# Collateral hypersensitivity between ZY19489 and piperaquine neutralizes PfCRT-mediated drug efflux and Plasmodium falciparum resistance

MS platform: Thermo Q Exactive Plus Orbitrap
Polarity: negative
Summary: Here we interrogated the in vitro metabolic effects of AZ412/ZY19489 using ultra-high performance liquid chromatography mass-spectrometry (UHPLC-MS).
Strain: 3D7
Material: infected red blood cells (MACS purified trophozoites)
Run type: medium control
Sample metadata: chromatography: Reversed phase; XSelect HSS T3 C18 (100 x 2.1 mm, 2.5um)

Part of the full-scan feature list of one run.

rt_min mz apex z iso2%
0.13 157.124 7.8e5 - -
0.14 87.045 3.2e6 - -
0.17 87.045 3.1e6 - -
0.24 141.017 1.1e6 - -
0.24 156.103 9.9e5 - -
0.26 87.045 2.9e6 - -
0.32 87.045 3.5e6 - -
0.36 159.103 1.6e6 - -
0.36 156.103 1.1e6 - -
0.36 157.124 8.6e5 - -
0.36 141.092 8.3e5 - -
0.42 87.045 2.6e6 - -
0.51 87.045 3.2e6 - -
0.59 156.103 9.5e5 - -
0.63 159.103 1.4e6 - -
0.77 87.045 3.2e6 - -
0.82 87.045 2.7e6 - -
0.84 201.026 2.7e6 1 14
1.06 141.017 2.8e7 - -
1.14 141.017 3.6e7 - -
1.15 121.030 9.5e5 - -
1.16 87.045 4.4e6 - -
1.19 141.017 5.3e7 - -
1.21 127.002 6.6e5 - -
1.23 224.024 1.1e6 - -
1.23 552.037 7.5e5 - -
1.23 373.011 6.4e5 1 3
1.24 141.017 6.6e7 - -
1.24 633.037 3.2e6 1 4
1.24 715.040 2.6e6 1 5
1.24 797.044 1.2e6 1 5
1.25 127.002 7.8e5 - -
1.35 320.998 1.3e6 1 7
1.35 403.001 1.2e6 1 6
1.35 156.991 1.1e6 1 6
1.35 567.008 8.4e5 1 5
1.35 485.004 7.8e5 1 -
1.36 223.020 2.5e7 1 1
1.36 305.024 2.3e7 1 1
1.36 387.027 1.4e7 1 2
1.36 469.030 8.0e6 1 2
1.36 551.033 5.4e6 - -
1.36 142.020 5.0e6 1 -
1.36 127.002 1.3e6 - -
1.36 291.008 9.1e5 1 -
1.36 169.049 7.4e5 - -
1.37 141.017 1.1e8 1 1
1.37 173.105 7.3e6 1 -
1.37 255.108 4.2e6 1 -
1.37 337.112 2.2e6 1 -
1.37 186.039 1.9e6 1 -
1.37 239.078 1.9e6 1 -
1.37 213.050 1.6e6 1 -
1.37 419.115 1.6e6 1 -
1.37 154.062 1.0e6 1 -
1.37 501.118 9.3e5 1 -
1.37 283.029 9.2e5 1 13
1.37 201.026 8.6e5 1 16
1.37 583.121 7.4e5 1 -
1.37 295.053 6.9e5 1 -
1.37 179.056 6.9e5 1 -
1.37 236.066 6.6e5 1 -
1.37 104.036 6.4e5 - -
1.37 87.045 3.4e6 - -
1.37 288.182 7.9e5 1 -
1.37 282.058 7.0e5 1 -
1.37 165.078 6.7e5 - -
1.38 200.054 2.5e6 1 -
1.38 131.046 2.1e6 1 -
1.38 212.055 1.1e6 1 10
1.38 156.103 8.8e5 - -
1.39 130.051 2.4e6 1 -
1.39 118.051 2.1e6 1 -
1.39 145.062 1.0e6 1 -
1.39 217.003 1.0e6 1 -
1.39 239.017 6.5e5 1 10
1.40 87.045 3.5e6 1 -
1.42 141.017 2.4e7 - -
1.42 164.039 2.0e6 1 4
1.42 114.056 1.6e6 - -
1.42 246.042 8.2e5 1 4
1.43 87.045 3.2e6 1 -
1.48 114.056 6.0e6 1 -
1.49 141.017 1.6e7 - -
1.49 196.059 2.8e6 1 1
1.49 278.063 9.3e5 1 -
1.50 114.056 6.3e6 1 -
1.58 87.045 2.2e6 - -
1.59 141.017 1.4e7 - -
1.62 116.072 1.5e6 - -
1.65 116.072 7.3e6 - -
1.65 87.045 2.7e6 - -
1.71 198.075 2.8e6 1 1
1.72 255.133 2.2e6 1 1
1.73 117.075 1.0e6 1 -
1.74 116.072 1.8e7 1 -
1.78 116.072 9.0e6 - -
1.82 141.017 6.6e6 - -
1.98 141.017 4.5e6 - -
2.03 121.030 9.2e5 1 -
2.04 87.045 3.0e6 - -
2.07 148.044 2.3e6 - -
2.09 87.045 2.2e6 - -
2.12 230.047 6.7e5 1 5
2.13 168.067 8.3e5 1 -
2.15 148.044 6.3e6 1 5
2.21 226.145 7.3e5 - -
2.26 87.045 2.9e6 - -
2.34 87.045 2.9e6 - -
2.41 87.045 2.8e6 - -
2.56 218.140 8.0e5 - -
2.57 159.103 1.1e6 - -
2.60 157.062 1.8e6 1 -
2.65 130.087 2.9e7 1 1
2.66 283.164 1.2e6 1 -
2.67 261.182 9.2e5 - -
2.68 130.088 3.1e7 1 1
2.73 130.088 2.7e7 - -
2.79 87.045 2.9e6 - -
2.80 141.017 1.0e6 1 -
2.88 131.091 3.0e6 1 -
2.88 146.046 1.7e6 - -
2.89 130.088 3.1e7 1 1
2.89 261.182 1.2e6 1 -
2.93 130.088 2.8e7 1 -
2.93 146.046 1.4e7 1 1
2.94 147.049 7.4e5 1 -
3.03 180.067 1.3e7 1 1
3.03 361.141 1.3e6 1 2
3.04 87.045 3.0e6 - -
3.06 146.046 6.8e6 - -
3.09 87.045 3.2e6 - -
3.12 132.030 1.2e6 - -
3.17 132.030 7.8e6 - -
3.19 132.030 8.2e6 - -
3.25 87.045 2.8e6 - -
3.28 130.088 2.6e6 - -
3.29 146.046 9.4e6 - -
3.31 130.088 2.8e6 - -
3.34 255.233 7.1e5 - -
3.35 87.045 2.3e6 - -
3.40 146.046 1.9e7 1 1
3.40 130.088 2.8e6 - -
3.40 147.049 1.1e6 1 -
3.42 132.030 4.5e6 - -
3.62 141.017 1.1e6 - -
3.71 87.045 1.9e6 - -
3.76 132.030 5.5e6 - -
3.80 132.030 1.1e7 - -
3.81 130.088 1.9e6 - -
3.84 130.088 1.9e6 - -
3.85 287.050 9.1e5 1 2
3.86 133.034 9.6e5 - -
3.87 132.030 2.0e7 1 1
3.89 159.103 9.4e5 - -
3.98 87.045 2.6e6 - -
4.11 141.017 1.2e6 - -
4.11 156.103 7.7e5 - -
4.28 141.017 1.2e6 1 -
4.29 87.045 2.2e6 - -
4.33 141.017 1.1e6 - -
4.35 130.088 1.4e6 - -
4.40 130.088 1.3e6 - -
4.42 87.045 2.5e6 - -
4.43 130.088 1.4e6 - -
4.46 87.045 2.0e6 - -
4.51 130.088 1.3e6 - -
4.51 141.017 1.2e6 - -
4.54 130.088 1.5e6 - -
4.58 87.045 2.3e6 - -
4.61 130.088 1.5e6 - -
4.61 141.017 1.1e6 - -
4.65 87.045 2.8e6 - -
4.71 87.045 2.4e6 - -
4.76 141.017 1.2e6 - -
4.82 87.045 2.6e6 - -
4.89 141.017 1.1e6 - -
4.93 87.045 2.4e6 - -
5.02 141.017 1.1e6 - -
5.05 130.088 1.2e6 - -
5.29 141.017 9.8e5 - -
5.34 141.017 1.0e6 - -
5.35 157.124 8.3e5 1 -
5.36 130.088 1.2e6 - -
5.37 152.003 1.4e6 - -
5.40 167.997 8.8e5 1 4
5.42 152.003 2.9e6 1 4
5.46 197.808 4.6e6 1 48
5.49 195.811 3.8e6 - -
5.49 200.098 1.2e6 - -
5.60 202.095 8.3e5 - -
5.71 255.233 8.3e5 1 -
5.97 132.947 1.1e6 - -
6.06 96.970 3.4e6 - -
6.08 96.970 3.5e6 - -
6.08 132.947 2.1e6 - -
6.12 96.970 5.5e6 - -
6.12 132.947 2.3e6 - -
6.18 87.045 1.9e6 - -
6.22 96.970 6.3e6 - -
